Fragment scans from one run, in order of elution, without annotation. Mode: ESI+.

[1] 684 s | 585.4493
| mz | norm. int. [%] |
| :--- | :--- |
| 80.949 | 3 |
| 115.963 | 3 |
| 267.123 | 3 |
| 333.161 | 4 |
| 529.388 | 6 |
| 558.014 | 5 |
| 583.397 | 4 |
| 583.520 | 4 |
| 585.449 | 100 |

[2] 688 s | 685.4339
| mz | norm. int. [%] |
| :--- | :--- |
| 80.947 | 4 |
| 181.947 | 6 |
| 205.083 | 5 |
| 233.114 | 4 |
| 307.082 | 4 |
| 309.129 | 4 |
| 399.203 | 4 |
| 682.577 | 6 |
| 685.437 | 100 |

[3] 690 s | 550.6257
| mz | norm. int. [%] |
| :--- | :--- |
| 80.949 | 5 |
| 123.042 | 7 |
| 175.035 | 5 |
| 223.074 | 5 |
| 249.111 | 6 |
| 265.142 | 8 |
| 548.348 | 7 |
| 548.411 | 6 |
| 548.518 | 7 |
| 550.629 | 100 |

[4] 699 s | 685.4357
| mz | norm. int. [%] |
| :--- | :--- |
| 685.321 | 1 |
| 685.435 | 100 |

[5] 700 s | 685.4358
| mz | norm. int. [%] |
| :--- | :--- |
| 685.436 | 100 |

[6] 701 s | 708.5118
| mz | norm. int. [%] |
| :--- | :--- |
| 439.203 | 14 |
| 440.209 | 4 |
| 495.266 | 84 |
| 496.270 | 27 |
| 497.277 | 5 |
| 551.328 | 100 |
| 552.333 | 40 |
| 553.341 | 8 |
| 607.391 | 98 |
| 608.393 | 41 |
| 609.398 | 8 |
| 663.457 | 75 |
| 664.457 | 44 |
| 665.459 | 8 |
| 705.517 | 2 |
| 708.509 | 3 |

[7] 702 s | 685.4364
| mz | norm. int. [%] |
| :--- | :--- |
| 685.436 | 100 |

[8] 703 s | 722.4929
| mz | norm. int. [%] |
| :--- | :--- |
| 495.266 | 10 |
| 496.272 | 3 |
| 551.330 | 10 |
| 552.334 | 4 |
| 607.390 | 8 |
| 608.394 | 3 |
| 663.455 | 6 |
| 664.460 | 2 |
| 685.436 | 100 |
| 686.440 | 23 |

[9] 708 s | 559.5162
| mz | norm. int. [%] |
| :--- | :--- |
| 64.979 | 5 |
| 90.975 | 6 |
| 115.962 | 5 |
| 133.982 | 4 |
| 237.109 | 7 |
| 313.160 | 4 |
| 329.161 | 5 |
| 545.375 | 4 |
| 557.406 | 5 |
| 559.517 | 100 |

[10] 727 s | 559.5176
| mz | norm. int. [%] |
| :--- | :--- |
| 64.976 | 4 |
| 90.982 | 6 |
| 132.986 | 6 |
| 146.999 | 5 |
| 156.986 | 5 |
| 158.963 | 9 |
| 176.069 | 5 |
| 188.027 | 5 |
| 197.075 | 7 |
| 295.152 | 4 |
| 557.428 | 6 |
| 557.498 | 5 |
| 559.517 | 100 |

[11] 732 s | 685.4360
| mz | norm. int. [%] |
| :--- | :--- |
| 82.945 | 3 |
| 132.986 | 3 |
| 134.999 | 3 |
| 175.034 | 3 |
| 205.045 | 4 |
| 225.042 | 4 |
| 226.951 | 3 |
| 235.130 | 3 |
| 245.037 | 3 |
| 429.097 | 3 |
| 683.539 | 5 |
| 683.626 | 10 |
| 685.436 | 100 |

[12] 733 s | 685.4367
| mz | norm. int. [%] |
| :--- | :--- |
| 90.978 | 6 |
| 132.989 | 5 |
| 147.005 | 4 |
| 190.973 | 4 |
| 226.956 | 3 |
| 359.020 | 4 |
| 683.434 | 6 |
| 683.582 | 5 |
| 683.631 | 17 |
| 685.436 | 100 |

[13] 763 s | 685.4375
| mz | norm. int. [%] |
| :--- | :--- |
| 156.988 | 3 |
| 158.962 | 9 |
| 162.049 | 5 |
| 184.978 | 4 |
| 200.952 | 4 |
| 216.921 | 7 |
| 226.950 | 13 |
| 251.128 | 4 |
| 409.237 | 4 |
| 682.568 | 4 |
| 683.436 | 4 |
| 683.636 | 4 |
| 685.435 | 100 |

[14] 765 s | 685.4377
| mz | norm. int. [%] |
| :--- | :--- |
| 64.979 | 7 |
| 90.974 | 6 |
| 132.987 | 4 |
| 135.007 | 4 |
| 158.963 | 4 |
| 175.031 | 4 |
| 176.069 | 4 |
| 197.073 | 4 |
| 226.951 | 14 |
| 245.080 | 4 |
| 683.632 | 5 |
| 685.439 | 100 |

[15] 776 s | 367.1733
| mz | norm. int. [%] |
| :--- | :--- |
| 137.060 | 43 |
| 161.021 | 88 |
| 162.998 | 100 |
| 184.888 | 42 |
| 184.982 | 40 |
| 193.086 | 38 |
| 237.112 | 65 |
| 365.187 | 70 |
| 367.175 | 51 |

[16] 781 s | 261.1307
| mz | norm. int. [%] |
| :--- | :--- |
| 132.987 | 6 |
| 161.094 | 7 |
| 189.091 | 5 |
| 261.131 | 100 |

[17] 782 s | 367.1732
| mz | norm. int. [%] |
| :--- | :--- |
| 123.041 | 46 |
| 132.991 | 56 |
| 162.996 | 99 |
| 165.012 | 57 |
| 170.966 | 58 |
| 177.088 | 50 |
| 184.888 | 59 |
| 232.065 | 50 |
| 365.200 | 100 |

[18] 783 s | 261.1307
| mz | norm. int. [%] |
| :--- | :--- |
| 103.013 | 5 |
| 161.096 | 5 |
| 189.088 | 6 |
| 203.109 | 5 |
| 205.082 | 4 |
| 245.154 | 10 |
| 259.110 | 4 |
| 261.130 | 100 |

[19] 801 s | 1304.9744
| mz | norm. int. [%] |
| :--- | :--- |
| 622.028 | 10 |
| 681.947 | 2 |
| 683.954 | 17 |
| 684.954 | 3 |
| 685.945 | 9 |
| 701.961 | 100 |
| 702.963 | 18 |
| 703.961 | 49 |
| 704.965 | 6 |
| 711.959 | 10 |
| 712.965 | 2 |
| 713.955 | 8 |
| 1304.975 | 15 |

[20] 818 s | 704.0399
| mz | norm. int. [%] |
| :--- | :--- |
| 602.023 | 8 |
| 622.025 | 7 |
| 644.010 | 100 |
| 645.017 | 11 |
| 646.010 | 4 |
| 685.979 | 5 |

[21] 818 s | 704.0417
| mz | norm. int. [%] |
| :--- | :--- |
| 602.011 | 16 |
| 622.028 | 6 |
| 644.013 | 100 |
| 645.010 | 20 |
| 646.027 | 6 |

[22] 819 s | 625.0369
| mz | norm. int. [%] |
| :--- | :--- |
| 393.971 | 3 |
| 455.988 | 2 |
| 475.994 | 3 |
| 477.989 | 4 |
| 540.006 | 12 |
| 558.017 | 4 |
| 622.029 | 100 |
| 623.031 | 19 |

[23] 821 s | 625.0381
| mz | norm. int. [%] |
| :--- | :--- |
| 393.972 | 2 |
| 455.987 | 2 |
| 475.993 | 2 |
| 477.989 | 5 |
| 540.006 | 13 |
| 558.017 | 4 |
| 622.029 | 100 |
| 623.032 | 19 |

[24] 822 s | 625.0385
| mz | norm. int. [%] |
| :--- | :--- |
| 393.970 | 3 |
| 455.988 | 2 |
| 475.993 | 2 |
| 477.990 | 5 |
| 540.007 | 13 |
| 558.017 | 4 |
| 622.029 | 100 |
| 623.032 | 19 |

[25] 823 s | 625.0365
| mz | norm. int. [%] |
| :--- | :--- |
| 393.971 | 3 |
| 455.988 | 2 |
| 475.994 | 3 |
| 477.990 | 5 |
| 540.006 | 13 |
| 558.017 | 4 |
| 622.029 | 100 |
| 623.031 | 19 |

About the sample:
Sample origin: Homo sapiens
MS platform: maXis
Run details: clinical group: HIV-, Never MDD; material: blood plasma
Title: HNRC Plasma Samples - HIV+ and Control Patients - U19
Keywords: U19, HIV, Depression, Human, Plasma, HNRC
Accession: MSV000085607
